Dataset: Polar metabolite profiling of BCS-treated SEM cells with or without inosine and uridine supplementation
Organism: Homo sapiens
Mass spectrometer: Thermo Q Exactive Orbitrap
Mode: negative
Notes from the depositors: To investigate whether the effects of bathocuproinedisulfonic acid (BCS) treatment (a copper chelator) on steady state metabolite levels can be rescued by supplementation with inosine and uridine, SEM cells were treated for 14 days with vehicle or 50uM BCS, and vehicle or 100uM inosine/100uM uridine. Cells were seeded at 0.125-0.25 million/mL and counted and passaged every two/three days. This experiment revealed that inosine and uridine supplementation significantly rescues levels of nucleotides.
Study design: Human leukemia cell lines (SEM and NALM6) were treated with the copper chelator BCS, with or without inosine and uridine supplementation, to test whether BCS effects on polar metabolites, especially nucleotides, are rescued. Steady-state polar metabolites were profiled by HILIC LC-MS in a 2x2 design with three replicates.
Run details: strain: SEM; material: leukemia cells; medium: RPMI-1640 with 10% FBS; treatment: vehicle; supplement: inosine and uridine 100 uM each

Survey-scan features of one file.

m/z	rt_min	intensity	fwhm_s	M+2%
425.038	12.20	3.9e4	16	-
426.057	12.22	5.3e5	38	-
261.025	12.22	4.8e5	21	-
198.060	12.22	1.7e5	10	-
516.965	12.22	9.9e4	21	-
497.078	12.22	4.8e4	61	-
340.204	12.22	4.7e4	44	-
119.036	12.22	4.5e4	20	-
169.989	12.22	4.3e4	19	-
92.027	12.22	4.1e4	13	-
87.009	12.24	6.4e5	33	-
96.985	12.24	4.9e4	14	-
317.052	12.24	4.5e4	20	-
512.955	12.26	1.7e5	26	-
286.919	12.26	1.1e5	25	-
134.995	12.26	1.1e5	23	-
315.995	12.26	1.0e5	16	-
236.933	12.26	5.6e4	13	-
261.061	12.26	5.3e4	33	-
210.041	12.26	4.8e4	19	-
466.053	12.26	4.2e4	14	-
113.037	12.26	4.1e4	12	-
237.004	12.26	3.1e4	8	-
216.015	12.28	9.3e5	30	-
175.034	12.28	8.0e4	10	-
437.057	12.28	7.3e4	12	-
495.079	12.28	7.2e4	42	-
208.987	12.28	3.3e4	6	-
88.040	12.28	3.1e4	19	-
180.031	12.28	2.7e4	8	-
172.026	12.30	2.8e5	31	-
158.995	12.30	1.2e5	16	-
138.966	12.30	6.7e4	19	-
178.016	12.30	4.5e4	59	-
379.052	12.30	4.0e4	25	-
554.967	12.30	3.5e4	12	-
323.062	12.32	1.2e5	16	-
533.078	12.32	6.9e4	24	-
279.036	12.32	4.9e4	17	-
152.982	12.32	4.7e4	38	-
235.027	12.32	3.8e4	8	-
510.078	12.32	3.4e4	10	-
241.218	12.32	3.2e4	11	-
452.076	12.34	6.8e4	26	-
538.086	12.34	5.0e4	18	-
168.083	12.34	2.8e4	10	-
112.990	12.36	3.8e5	23	-
579.028	12.36	3.3e5	13	-
175.017	12.36	6.8e4	7	-
130.089	12.36	5.5e4	27	-
211.019	12.36	3.7e4	11	-
293.015	12.38	1.4e5	23	-
353.037	12.38	1.2e5	17	-
381.031	12.38	1.1e5	16	-
146.995	12.38	5.1e4	16	-
341.109	12.38	2.5e4	8	-
155.001	12.40	2.4e5	6	-
190.037	12.40	5.5e4	128	-
277.020	12.40	4.0e4	24	-
185.083	12.40	3.5e4	17	-
513.958	12.40	3.4e4	10	-
580.031	12.42	5.6e4	14	-
351.046	12.42	4.1e4	18	-
175.088	12.42	3.7e4	10	-
174.938	12.42	3.6e4	22	-
298.914	12.42	3.6e4	16	-
469.084	12.42	3.4e4	13	-
361.042	12.44	7.0e5	16	-
321.047	12.44	2.9e5	22	-
451.073	12.44	2.8e5	39	-
515.089	12.44	1.8e5	30	-
387.057	12.44	1.0e5	18	-
217.017	12.44	8.5e4	45	-
309.046	12.44	7.4e4	33	-
175.018	12.46	6.3e4	7	-
240.052	12.46	5.5e4	25	-
365.975	12.46	4.5e4	14	-
215.986	12.46	3.4e4	8	-
389.985	12.46	3.2e4	10	-
197.959	12.48	4.0e4	12	-
480.071	12.48	3.9e4	13	-
100.012	12.48	3.8e4	13	-
220.937	12.48	3.6e4	17	-
228.932	12.48	3.4e4	7	-
295.885	12.50	2.0e5	47	-
411.048	12.50	5.8e4	35	-
516.092	12.50	5.1e4	17	-
94.030	12.50	4.2e4	19	-
244.059	12.50	3.4e4	14	-
345.058	12.52	2.9e5	14	-
175.034	12.52	6.8e4	17	-
504.984	12.52	6.7e4	31	-
565.935	12.52	5.6e4	28	-
356.026	12.52	5.5e4	23	-
187.997	12.52	5.3e4	16	-
85.004	12.52	4.9e4	52	-
268.046	12.52	4.8e4	35	-
125.037	12.52	4.1e4	18	-
413.014	12.52	4.0e4	17	-
272.992	12.52	3.7e4	17	-
349.042	12.54	1.2e6	18	-
521.983	12.54	8.5e5	29	-
271.473	12.54	2.1e5	25	-
297.883	12.54	1.5e5	50	-
442.018	12.54	8.4e4	30	-
193.025	12.54	5.2e4	42	-
373.041	12.54	4.7e4	14	-
531.027	12.54	3.9e4	13	-
194.047	12.54	3.6e4	12	-
159.031	12.56	3.0e5	20	-
405.068	12.56	7.7e4	30	-
175.032	12.56	5.6e4	17	-
99.020	12.56	4.8e4	36	-
267.036	12.56	4.1e4	23	-
395.047	12.56	3.7e4	20	-
182.006	12.56	2.7e4	14	-
543.951	12.58	4.8e5	30	17
148.035	12.58	8.6e4	152	-
341.015	12.58	6.6e4	20	-
509.059	12.58	4.5e4	48	-
90.971	12.58	3.1e4	22	-
426.937	12.60	4.7e5	56	-
289.020	12.60	4.6e5	18	-
503.981	12.60	2.5e5	32	-
258.026	12.60	8.1e4	18	-
428.933	12.60	7.4e4	41	-
493.064	12.60	6.8e4	43	-
392.036	12.60	6.4e4	55	-
271.974	12.60	5.1e4	29	-
139.016	12.60	4.4e4	19	-
237.004	12.60	4.3e4	71	-
118.006	12.60	4.0e4	38	-
186.042	12.60	3.8e4	18	-
537.103	12.60	3.6e4	7	-
201.982	12.60	3.1e4	6	-
245.031	12.62	3.7e5	17	-
231.015	12.62	3.0e5	19	-
187.026	12.62	1.8e5	20	-
139.005	12.62	1.2e5	30	-
335.026	12.62	8.7e4	47	-
155.019	12.62	6.8e4	131	-
199.026	12.62	5.2e4	70	-
371.025	12.62	4.3e4	32	-
236.106	12.62	3.5e4	23	-
316.031	12.62	3.5e4	12	-
208.977	12.64	1.0e5	14	-
128.000	12.64	6.8e4	121	-
229.036	12.64	6.4e4	30	-
557.081	12.64	4.3e4	25	-
156.003	12.64	3.3e4	13	-
99.009	12.66	6.7e5	17	-
169.015	12.66	3.0e5	19	-
378.037	12.66	1.2e5	14	-
397.043	12.66	8.1e4	30	-
584.092	12.66	5.8e4	42	-
450.999	12.66	4.2e4	14	-
523.988	12.66	3.8e4	22	-
244.994	12.66	3.5e4	13	-
379.033	12.68	4.9e5	14	-
303.036	12.68	4.0e5	20	-
157.015	12.68	3.2e5	23	-
231.051	12.68	1.5e5	19	-
205.000	12.68	1.1e5	30	-
241.036	12.68	5.5e4	56	-
243.015	12.68	5.3e4	36	-
201.005	12.68	3.7e4	8	-
289.057	12.68	3.7e4	10	-
481.064	12.68	3.6e4	11	-
126.987	12.68	3.1e4	8	-
219.015	12.70	2.2e5	20	-
285.025	12.70	2.0e5	19	-
369.008	12.70	1.1e5	19	-
567.066	12.70	5.5e4	52	-
255.015	12.70	5.5e4	18	-
202.984	12.70	5.4e4	40	-
295.067	12.70	4.1e4	22	-
538.086	12.70	4.0e4	8	-
586.993	12.70	3.4e4	8	-
143.000	12.72	9.1e5	25	-
210.987	12.72	8.6e4	13	-
427.940	12.72	8.3e4	47	-
175.033	12.72	7.6e4	14	-
466.974	12.72	7.4e4	16	-
138.970	12.72	7.1e4	29	-
265.057	12.72	5.6e4	19	-
246.953	12.72	5.5e4	24	-
205.036	12.72	4.7e4	24	-
389.985	12.72	3.6e4	16	-
154.965	12.72	3.4e4	10	-
102.028	12.72	3.4e4	8	-
229.959	12.74	9.8e5	35	10
124.989	12.74	4.3e5	14	-
140.984	12.74	1.5e5	12	-
185.010	12.74	1.4e5	23	-
286.972	12.74	6.5e4	16	-
346.042	12.74	6.0e4	17	-
208.987	12.74	4.6e4	23	-
215.998	12.74	3.3e4	19	-
517.083	12.74	3.1e4	7	-
86.758	12.74	3.0e4	8	-
549.109	12.74	2.9e4	14	-
87.009	12.76	4.6e5	11	-
347.045	12.76	9.7e4	16	-
350.034	12.76	6.4e4	19	-
235.010	12.76	6.2e4	18	-
263.041	12.76	5.1e4	58	-
361.023	12.76	4.6e4	30	-
219.042	12.76	3.9e4	17	-
393.049	12.76	3.9e4	18	-
332.034	12.76	3.7e4	18	-
201.982	12.76	3.3e4	12	-
185.970	12.78	1.3e5	28	-
407.028	12.78	1.2e5	29	-
167.000	12.78	1.1e5	20	-
327.857	12.78	5.7e4	24	-
119.036	12.78	5.3e4	80	-
318.047	12.78	4.0e4	14	-
359.024	12.78	3.8e4	13	-
351.021	12.78	3.4e4	8	-
143.036	12.78	3.1e4	19	-
183.000	12.78	3.0e4	12	-
301.020	12.80	1.1e5	29	-
520.062	12.80	6.8e4	38	-
113.980	12.80	6.2e4	18	-
197.997	12.80	6.2e4	6	-
221.083	12.80	3.8e4	24	-
216.993	12.80	3.1e4	12	-
211.019	12.80	3.0e4	11	-
88.040	12.80	3.0e4	8	-
537.103	12.80	2.8e4	7	-
187.967	12.82	1.2e6	14	6
143.977	12.82	5.5e5	16	-
396.970	12.82	1.7e5	14	-
591.084	12.82	8.9e4	24	-
659.092	12.82	5.0e4	14	-
332.063	12.82	4.4e4	6	-
307.031	12.84	3.8e5	20	-
151.041	12.84	4.1e4	42	-
406.031	12.84	3.9e4	28	-
317.052	12.84	3.6e4	14	-
200.010	12.84	3.5e4	10	-
135.047	12.84	3.0e4	8	-
197.959	12.84	3.0e4	16	-
130.052	12.84	2.9e4	17	-
522.062	12.86	6.3e4	42	-
187.062	12.86	2.8e4	13	-
72.993	12.88	1.7e5	19	-
584.977	12.88	6.3e4	32	-
372.026	12.88	4.4e4	16	-
228.932	12.88	3.7e4	16	-
375.057	12.88	3.5e4	43	-
125.037	12.88	3.3e4	14	-
365.037	12.90	2.0e5	22	-
389.017	12.90	9.0e4	24	-
146.019	12.90	8.9e4	29	-
175.034	12.90	7.0e4	13	-
197.997	12.90	5.8e4	7	-
293.997	12.90	3.5e4	12	-
92.027	12.90	3.2e4	16	-
159.068	12.90	2.8e4	8	-
87.009	12.92	4.6e5	6	-
373.022	12.92	1.2e5	19	-
291.982	12.92	6.9e4	12	-
180.977	12.92	5.1e4	12	-
162.014	12.92	3.0e4	11	-
220.937	12.92	2.8e4	13	-
292.978	12.94	1.9e5	19	-
370.955	12.94	1.8e5	22	-
368.055	12.94	8.3e4	54	-
130.016	12.94	5.0e4	75	-
116.009	12.94	4.8e4	22	-
448.933	12.94	3.7e4	14	-
429.058	12.94	3.6e4	6	-
185.156	12.94	3.0e4	10	-
272.992	12.94	2.9e4	10	-
117.021	12.96	6.1e5	80	-
112.990	12.96	3.6e5	22	-
369.959	12.96	5.4e4	19	-
185.083	12.96	4.4e4	8	-
186.989	12.96	4.1e4	16	-
279.036	12.96	3.4e4	20	-
128.984	12.96	3.0e4	19	-
99.009	12.98	7.3e5	131	-
87.009	12.98	4.7e5	12	-
210.993	12.98	1.0e5	20	-
142.016	12.98	7.8e4	29	-
125.997	12.98	6.3e4	16	-
311.880	12.98	3.7e4	16	-
146.995	12.98	3.1e4	11	-
210.034	12.98	3.1e4	11	-
314.006	12.98	3.0e4	12	-
417.068	12.98	2.9e4	17	-
131.000	13.00	4.6e4	54	-
236.106	13.00	4.0e4	18	-
174.964	13.00	3.5e4	16	-
437.057	13.00	3.2e4	25	-
226.182	13.00	2.7e4	14	-
367.052	13.02	4.9e5	67	-
521.059	13.04	2.7e5	37	-
175.018	13.04	6.1e4	31	-
197.997	13.04	4.1e4	10	-
319.031	13.06	3.9e5	30	-
441.015	13.06	5.8e4	14	-
261.062	13.06	5.2e4	86	-
790.941	13.06	3.9e4	29	-
111.030	13.06	3.6e4	20	-
159.529	13.08	3.3e5	12	-
86.025	13.08	9.7e4	165	-
225.008	13.08	8.7e4	16	-
320.043	13.08	6.7e4	10	-
128.529	13.08	5.8e4	13	-
367.040	13.08	5.3e4	12	-
343.031	13.08	5.1e4	38	-
283.010	13.08	3.5e4	13	-
180.031	13.08	3.1e4	12	-
240.052	13.10	7.6e5	13	-
539.069	13.10	1.0e5	26	-
505.064	13.10	6.0e4	16	-
537.054	13.10	5.0e4	19	-
328.048	13.10	3.8e4	7	-
235.046	13.10	3.7e4	34	-
423.040	13.10	3.5e4	10	-
365.994	13.10	3.3e4	8	-
160.026	13.10	3.3e4	17	-
345.058	13.12	1.0e6	14	4
342.044	13.12	5.9e5	14	13
418.030	13.12	3.5e5	12	-
277.944	13.12	1.7e5	52	-
663.116	13.12	1.4e5	8	-
172.063	13.12	1.1e5	12	-
425.038	13.12	9.4e4	13	-
358.018	13.12	6.4e4	14	-
467.068	13.12	5.5e4	29	-
197.998	13.12	4.6e4	12	-
557.082	13.12	4.4e4	28	-
428.933	13.12	3.7e4	18	-
395.046	13.12	3.5e4	12	-
586.993	13.12	3.1e4	5	-
216.052	13.14	3.1e5	14	-
373.041	13.14	2.0e5	18	-
440.011	13.14	1.9e5	13	-
364.026	13.14	1.7e5	14	-
424.036	13.14	1.6e5	12	-
209.010	13.14	1.6e5	14	-
146.047	13.14	1.3e5	19	-
284.041	13.14	1.2e5	12	-
179.000	13.14	8.3e4	24	-
215.020	13.14	8.0e4	17	-
533.078	13.14	7.5e4	25	-
685.099	13.14	7.1e4	11	-
386.008	13.14	5.9e4	12	-
436.082	13.14	5.8e4	31	-
196.062	13.14	5.6e4	16	-
340.204	13.14	4.3e4	23	-
293.997	13.14	3.6e4	41	-
495.080	13.14	3.3e4	19	-
94.984	13.14	2.9e4	11	-
419.047	13.16	4.5e5	20	-
502.013	13.16	8.5e4	13	-
461.993	13.16	7.4e4	17	-
135.972	13.16	3.4e4	22	-
135.047	13.16	3.0e4	10	-
495.063	13.16	2.9e4	16	-
321.047	13.18	1.9e5	32	-
312.008	13.18	1.1e5	249	-
635.093	13.18	6.7e4	18	-
181.015	13.18	6.1e4	89	-
487.073	13.18	3.9e4	18	-
477.052	13.18	3.4e4	37	-
258.008	13.18	2.5e4	8	-
435.078	13.20	2.8e5	45	-
257.031	13.20	2.4e5	25	-
239.020	13.20	6.1e4	23	-
335.062	13.20	5.2e4	29	-
355.052	13.20	4.0e4	18	-
277.020	13.20	3.8e4	30	-
201.982	13.20	3.6e4	19	-
100.004	13.20	3.3e4	49	-
555.066	13.20	3.2e4	8	-
185.119	13.20	2.9e4	28	-
420.050	13.22	8.0e4	20	-
226.000	13.22	3.3e4	10	-
240.871	13.22	2.4e4	10	-
231.948	13.24	1.0e6	20	36
187.959	13.24	1.7e5	18	-
329.846	13.24	6.7e4	22	-
331.844	13.24	6.7e4	25	-
336.328	13.24	4.5e4	65	-
315.036	13.24	4.3e4	23	-
395.000	13.24	3.4e4	19	-
480.071	13.24	3.4e4	24	-
219.042	13.24	3.1e4	10	-
334.998	13.24	2.7e4	18	-
268.046	13.24	2.7e4	18	-
570.998	13.26	7.0e4	67	-
389.985	13.26	4.7e4	122	-
210.034	13.26	4.2e4	7	-
516.966	13.26	4.2e4	53	-
127.042	13.26	3.4e4	30	-
94.978	13.26	2.6e4	11	-
